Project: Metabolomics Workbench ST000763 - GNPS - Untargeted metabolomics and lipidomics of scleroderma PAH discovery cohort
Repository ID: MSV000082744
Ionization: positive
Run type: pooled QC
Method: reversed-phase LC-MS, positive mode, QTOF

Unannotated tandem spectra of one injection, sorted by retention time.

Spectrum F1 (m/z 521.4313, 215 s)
strong (>30%): 59.067 100.114 185.086 380.224 381.285 504.311
medium (5-30%): 124.999 461.280

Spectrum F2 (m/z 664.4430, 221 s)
strong (>30%): 161.133 265.260 604.333 629.399 629.424
medium (5-30%): 184.072 301.136 453.376 523.434 604.411

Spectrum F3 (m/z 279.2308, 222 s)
strong (>30%): 98.976 149.024 158.997 159.033 201.046
medium (5-30%): 205.087 219.019 219.055 219.091
weak (<5%): 121.032

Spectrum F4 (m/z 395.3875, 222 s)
strong (>30%): 150.065 196.108 210.124 266.150 312.151 312.167 336.196 377.340 395.384
medium (5-30%): 100.118

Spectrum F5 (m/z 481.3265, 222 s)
strong (>30%): 327.288
medium (5-30%): 113.000 169.018 169.027 256.968 300.985 420.976 421.268 446.379 463.318

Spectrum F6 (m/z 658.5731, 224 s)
strong (>30%): 100.113 598.421 658.580
medium (5-30%): 473.265 555.271 597.401 640.423
weak (<5%): 560.398 595.505 617.208

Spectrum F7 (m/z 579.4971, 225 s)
strong (>30%): 561.485 579.495
medium (5-30%): 100.114 543.479 562.486
weak (<5%): 279.232 401.338 407.374 421.380 519.379

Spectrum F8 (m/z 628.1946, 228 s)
strong (>30%): 355.069 371.101 628.194
medium (5-30%): 223.064 266.999 281.051 341.017 429.087 445.120 593.152

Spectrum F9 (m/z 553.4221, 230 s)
strong (>30%): 59.062 553.419
medium (5-30%): 493.358 517.469 518.469
weak (<5%): 223.061

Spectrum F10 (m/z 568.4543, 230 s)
strong (>30%): 533.458 551.461
medium (5-30%): 74.098 88.111 279.233 429.363 487.451 508.215 515.432 551.314

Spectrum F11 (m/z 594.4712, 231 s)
strong (>30%): 477.390 594.479
medium (5-30%): 100.113 279.233 445.371 541.458 559.463 577.481
weak (<5%): 457.020 495.405

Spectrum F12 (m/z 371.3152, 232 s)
strong (>30%): 59.063 111.038 251.022 267.001 354.343 355.061 371.311
medium (5-30%): 73.052 129.057 147.065

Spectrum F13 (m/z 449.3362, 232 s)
strong (>30%): 59.063 449.337
weak (<5%): 249.127

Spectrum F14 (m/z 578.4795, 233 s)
strong (>30%): 100.113 280.239 560.488 561.483
medium (5-30%): 279.226 281.239 392.359 525.451 543.461 561.441

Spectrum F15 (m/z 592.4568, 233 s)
strong (>30%): 592.455
medium (5-30%): 100.113 459.355 557.460 575.456
weak (<5%): 151.152 201.096 279.235 505.291 511.455

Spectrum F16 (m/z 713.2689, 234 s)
strong (>30%): 713.273
medium (5-30%): 100.113 614.168
weak (<5%): 101.115 539.015 546.841 653.122 653.163 653.328 682.181

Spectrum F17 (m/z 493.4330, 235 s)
strong (>30%): 59.064 100.114 101.117 102.129 251.049 363.163 364.176 420.233 476.298 476.314

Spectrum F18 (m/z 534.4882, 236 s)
strong (>30%): 100.113 534.486
medium (5-30%): 143.159 144.111 369.005 397.048 439.124 517.233 517.311 517.411

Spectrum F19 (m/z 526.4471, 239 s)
strong (>30%): 88.114
medium (5-30%): 88.077

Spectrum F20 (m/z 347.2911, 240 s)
strong (>30%): 347.290
medium (5-30%): 139.004 286.982 330.005
weak (<5%): 88.115 174.992 252.996

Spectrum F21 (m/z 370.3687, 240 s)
strong (>30%): 100.114 325.285 353.335 370.372
medium (5-30%): 184.069 227.133 325.322 353.352
weak (<5%): 71.089 271.122

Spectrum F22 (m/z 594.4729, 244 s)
strong (>30%): 100.114 184.072 487.061 559.479 577.481
medium (5-30%): 279.229 279.242 457.003 523.451 534.294

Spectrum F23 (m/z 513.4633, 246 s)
strong (>30%): 100.113 513.459
medium (5-30%): 327.198 328.209 496.372 496.397
weak (<5%): 59.064 422.362 436.349 453.313

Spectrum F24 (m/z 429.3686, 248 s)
strong (>30%): 59.064 429.369
medium (5-30%): 88.109 100.116 309.061
weak (<5%): 83.082 100.108 102.129

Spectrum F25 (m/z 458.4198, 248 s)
strong (>30%): 88.078 88.114 458.417
weak (<5%): 373.337 441.399

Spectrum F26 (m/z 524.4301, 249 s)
strong (>30%): 184.069 419.352 479.372
medium (5-30%): 100.110 279.205 335.256 343.019 391.327 447.284 464.280

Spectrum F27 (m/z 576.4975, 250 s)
strong (>30%): 279.231 559.472 576.494
medium (5-30%): 375.328 523.448 541.466
weak (<5%): 135.118 209.150 447.337

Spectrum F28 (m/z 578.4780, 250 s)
strong (>30%): 479.372 561.483 578.484
medium (5-30%): 100.113 280.232 391.321 419.353 461.371 525.465 543.476

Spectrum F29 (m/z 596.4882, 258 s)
strong (>30%): 419.356 596.490
medium (5-30%): 100.112 155.069 479.377 525.462 543.477 561.486 579.495
weak (<5%): 578.467

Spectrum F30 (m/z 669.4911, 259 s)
strong (>30%): 669.490
medium (5-30%): 486.427 610.420

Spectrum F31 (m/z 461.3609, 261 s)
strong (>30%): 177.056 419.354 443.350 461.360
medium (5-30%): 149.060 179.069 415.351 425.332
weak (<5%): 219.101 401.338

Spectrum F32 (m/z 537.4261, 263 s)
strong (>30%): 537.422
medium (5-30%): 59.063 100.114 102.128 282.049 386.066 477.285 504.116
weak (<5%): 85.032

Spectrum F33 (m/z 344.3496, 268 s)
strong (>30%): 327.078 344.350
medium (5-30%): 98.985 174.992 251.000 327.007 327.199
weak (<5%): 153.069 215.023

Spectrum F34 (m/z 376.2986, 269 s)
strong (>30%): 256.970 293.167 331.001 356.246 374.267
medium (5-30%): 88.081 88.112 100.111

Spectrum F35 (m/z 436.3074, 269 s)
strong (>30%): 149.023 376.287 391.285 436.311
medium (5-30%): 153.057 279.150 306.234 309.213 352.253 374.271

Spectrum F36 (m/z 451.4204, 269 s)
strong (>30%): 391.265 433.396
medium (5-30%): 59.060 60.084 352.197 387.227 391.208 391.294 419.353 433.385

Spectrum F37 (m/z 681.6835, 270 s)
strong (>30%): 344.348 681.681
medium (5-30%): 621.400 621.427
weak (<5%): 343.355

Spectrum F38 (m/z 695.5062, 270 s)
strong (>30%): 695.506
medium (5-30%): 512.442 580.538 636.433
weak (<5%): 472.456 635.391 693.280

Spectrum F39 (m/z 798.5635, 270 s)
strong (>30%): 798.555
medium (5-30%): 184.074 780.553
weak (<5%): 391.284

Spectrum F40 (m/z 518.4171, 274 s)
strong (>30%): 100.114 518.420
medium (5-30%): 361.188 419.312 473.311
weak (<5%): 83.086 435.202

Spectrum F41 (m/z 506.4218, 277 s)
strong (>30%): 88.113 377.188 407.352 489.314
medium (5-30%): 88.078 141.053 265.060 321.125 433.249 446.375

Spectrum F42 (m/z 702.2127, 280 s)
strong (>30%): 355.069 371.101 429.087 445.119 702.209
medium (5-30%): 223.063 266.999 281.052 341.018 667.181

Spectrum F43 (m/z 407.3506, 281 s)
strong (>30%): 407.354
medium (5-30%): 141.057 151.075 324.160 389.343
weak (<5%): 84.087 125.062 308.176 347.063 365.217

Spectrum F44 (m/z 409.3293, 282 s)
strong (>30%): 149.021 150.028 177.095 367.203 392.284 409.330
medium (5-30%): 100.112 163.080 165.100 349.059

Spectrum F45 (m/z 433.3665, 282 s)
strong (>30%): 433.367
medium (5-30%): 113.060 125.059 155.069 167.068 350.112 391.227 415.341
weak (<5%): 149.023 416.266

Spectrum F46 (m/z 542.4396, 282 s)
strong (>30%): 100.116 477.273 507.340 542.438
medium (5-30%): 166.926 225.015 235.030 511.237 524.359 525.354

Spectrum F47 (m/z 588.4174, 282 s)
strong (>30%): 588.426
medium (5-30%): 100.115 529.360

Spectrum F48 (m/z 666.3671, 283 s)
strong (>30%): 621.305 666.370
medium (5-30%): 223.070 433.153 509.193 565.240 565.262
weak (<5%): 453.121

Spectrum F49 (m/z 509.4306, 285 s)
strong (>30%): 59.062
medium (5-30%): 100.110 165.090

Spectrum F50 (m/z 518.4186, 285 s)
strong (>30%): 100.113 518.420
weak (<5%): 55.059 83.087 369.348 369.366 419.318

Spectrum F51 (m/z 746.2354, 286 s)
strong (>30%): 746.247
medium (5-30%): 184.076
weak (<5%): 686.222

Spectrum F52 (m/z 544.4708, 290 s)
strong (>30%): 100.114 544.466
medium (5-30%): 227.006 509.335 511.374 527.344
weak (<5%): 55.062 83.088 88.110

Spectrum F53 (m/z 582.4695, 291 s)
strong (>30%): 59.062 88.077 88.114 100.114 380.267 419.362 509.220 547.501
medium (5-30%): 307.295 325.176

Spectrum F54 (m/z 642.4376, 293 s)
strong (>30%): 625.408 642.434
medium (5-30%): 105.070 385.294 505.351

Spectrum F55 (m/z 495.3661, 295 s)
strong (>30%): 153.055 413.273 419.353 495.371
medium (5-30%): 125.059 169.045 375.321 413.255
weak (<5%): 165.084 419.381

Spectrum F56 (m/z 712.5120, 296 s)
strong (>30%): 88.079 88.114 100.112 485.360 613.476 623.454

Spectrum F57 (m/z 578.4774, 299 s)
strong (>30%): 561.487 578.478
medium (5-30%): 100.114 518.344 525.459 543.474
weak (<5%): 391.346 431.385 509.230 561.358

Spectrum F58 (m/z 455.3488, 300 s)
strong (>30%): 414.268 455.343
medium (5-30%): 59.061
weak (<5%): 100.111

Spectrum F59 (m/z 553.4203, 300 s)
strong (>30%): 59.063 553.424
medium (5-30%): 81.074 357.251 535.431
weak (<5%): 348.237 357.756

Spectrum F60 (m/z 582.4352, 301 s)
strong (>30%): 88.074 88.111 519.378
medium (5-30%): 524.357

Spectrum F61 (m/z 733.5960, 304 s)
strong (>30%): 184.073 675.542
medium (5-30%): 733.593

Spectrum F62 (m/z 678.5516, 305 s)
strong (>30%): 678.550
medium (5-30%): 184.074 185.077 186.078
weak (<5%): 187.083 660.537

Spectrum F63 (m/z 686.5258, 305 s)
strong (>30%): 184.074 514.457 638.449 675.544 686.527
medium (5-30%): 474.464 492.484
weak (<5%): 656.992 676.536

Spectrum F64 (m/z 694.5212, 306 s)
strong (>30%): 694.516
medium (5-30%): 474.462 492.481 579.537 654.405
weak (<5%): 184.072 474.480 493.490 664.980 665.008

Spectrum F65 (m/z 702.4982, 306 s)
strong (>30%): 184.072
medium (5-30%): 281.049 355.059 429.254 474.455 672.471

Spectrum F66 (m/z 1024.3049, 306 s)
strong (>30%): 675.542 697.516 1024.299
medium (5-30%): 184.075 638.429 676.539 676.571 697.533 698.519 698.548

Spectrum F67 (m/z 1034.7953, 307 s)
strong (>30%): 697.522 1034.786
medium (5-30%): 638.454
weak (<5%): 514.461

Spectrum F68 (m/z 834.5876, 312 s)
strong (>30%): 492.477 816.582 834.592
medium (5-30%): 184.073 236.236 474.458 649.517 776.530 776.567 776.593

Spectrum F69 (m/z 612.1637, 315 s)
strong (>30%): 223.063 281.050 297.082 355.068 612.158
medium (5-30%): 207.031 267.001 299.067 371.101 595.136

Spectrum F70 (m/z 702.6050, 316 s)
strong (>30%): 184.073 185.076
medium (5-30%): 684.551
weak (<5%): 125.000

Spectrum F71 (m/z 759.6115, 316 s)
strong (>30%): 701.558
medium (5-30%): 184.073

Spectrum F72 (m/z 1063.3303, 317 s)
strong (>30%): 701.554 702.556 723.539 724.535
medium (5-30%): 184.075 540.482 664.456 664.480 723.502 725.555

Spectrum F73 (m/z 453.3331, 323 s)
strong (>30%): 453.334
medium (5-30%): 187.039 435.379

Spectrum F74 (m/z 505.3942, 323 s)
strong (>30%): 59.064 445.353
medium (5-30%): 444.987 463.380

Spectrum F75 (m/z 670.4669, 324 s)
strong (>30%): 533.401 653.445 670.458
medium (5-30%): 105.076 119.087 239.232 267.261 413.319 533.371 653.419

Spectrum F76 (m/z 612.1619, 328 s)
strong (>30%): 281.047 355.067
medium (5-30%): 207.029 223.068 266.998 283.053 297.083 371.093 487.053 505.088

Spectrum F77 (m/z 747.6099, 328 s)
strong (>30%): 184.073 689.557

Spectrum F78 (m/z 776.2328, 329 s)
strong (>30%): 355.068 371.099 776.229
medium (5-30%): 281.052 341.021 429.089 445.119 503.106 617.175 741.192

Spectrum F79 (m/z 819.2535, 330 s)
strong (>30%): 819.249
medium (5-30%): 59.063 616.184 752.504 777.530 789.015
weak (<5%): 753.513

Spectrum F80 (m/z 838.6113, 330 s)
strong (>30%): 780.551
medium (5-30%): 184.073 838.601
weak (<5%): 753.519

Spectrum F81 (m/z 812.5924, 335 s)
strong (>30%): 754.536
medium (5-30%): 184.074 627.526

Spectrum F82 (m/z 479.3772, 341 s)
strong (>30%): 88.116 127.076 153.054 155.070 363.330 391.353 419.347 419.360 433.386 461.363

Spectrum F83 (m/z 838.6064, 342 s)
strong (>30%): 780.551
medium (5-30%): 184.074 838.601

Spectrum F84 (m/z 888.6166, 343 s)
strong (>30%): 830.568
medium (5-30%): 184.074 888.618

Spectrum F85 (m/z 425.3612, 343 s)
strong (>30%): 155.072 281.214
medium (5-30%): 71.087 81.070 85.104 109.067 127.077 127.150 181.099

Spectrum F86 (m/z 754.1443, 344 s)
strong (>30%): 184.073 667.483 704.582 725.557 726.556 727.556
medium (5-30%): 185.077 666.481 703.588 705.580

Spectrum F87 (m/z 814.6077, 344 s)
strong (>30%): 756.552
medium (5-30%): 184.073 814.603

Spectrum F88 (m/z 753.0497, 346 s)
strong (>30%): 184.073 666.485 703.575 725.552 753.055
medium (5-30%): 542.491 619.458 704.582 726.565 743.448

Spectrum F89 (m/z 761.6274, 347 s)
strong (>30%): 703.573
medium (5-30%): 184.073

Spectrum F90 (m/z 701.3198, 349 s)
strong (>30%): 184.073

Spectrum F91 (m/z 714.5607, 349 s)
strong (>30%): 184.072 573.486 666.479 703.574
medium (5-30%): 542.488
weak (<5%): 704.583

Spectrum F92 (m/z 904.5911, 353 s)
strong (>30%): 627.532
medium (5-30%): 341.305 887.562 904.588

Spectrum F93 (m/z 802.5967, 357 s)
strong (>30%): 619.468 744.550
medium (5-30%): 184.073 743.460
weak (<5%): 603.523

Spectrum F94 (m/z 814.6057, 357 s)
strong (>30%): 629.542 756.553
medium (5-30%): 184.074 342.309 627.533 628.537 673.520
weak (<5%): 341.307

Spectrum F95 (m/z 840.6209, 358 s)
strong (>30%): 782.568
medium (5-30%): 184.073

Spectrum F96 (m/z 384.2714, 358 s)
strong (>30%): 384.274
medium (5-30%): 118.923 162.948 222.022 262.252 264.266 375.268
weak (<5%): 136.929 163.150 367.253

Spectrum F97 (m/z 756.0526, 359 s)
strong (>30%): 184.073
medium (5-30%): 550.488 572.471 696.463 756.049

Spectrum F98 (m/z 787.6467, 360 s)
strong (>30%): 184.074 729.588
weak (<5%): 659.426 727.572 728.479

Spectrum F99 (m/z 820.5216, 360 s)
strong (>30%): 184.072 733.562
medium (5-30%): 162.959 616.173 732.544 754.534 761.457
weak (<5%): 753.491

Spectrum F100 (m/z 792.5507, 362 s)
strong (>30%): 603.533
medium (5-30%): 184.073 734.559 775.551
weak (<5%): 609.485 651.529 733.554
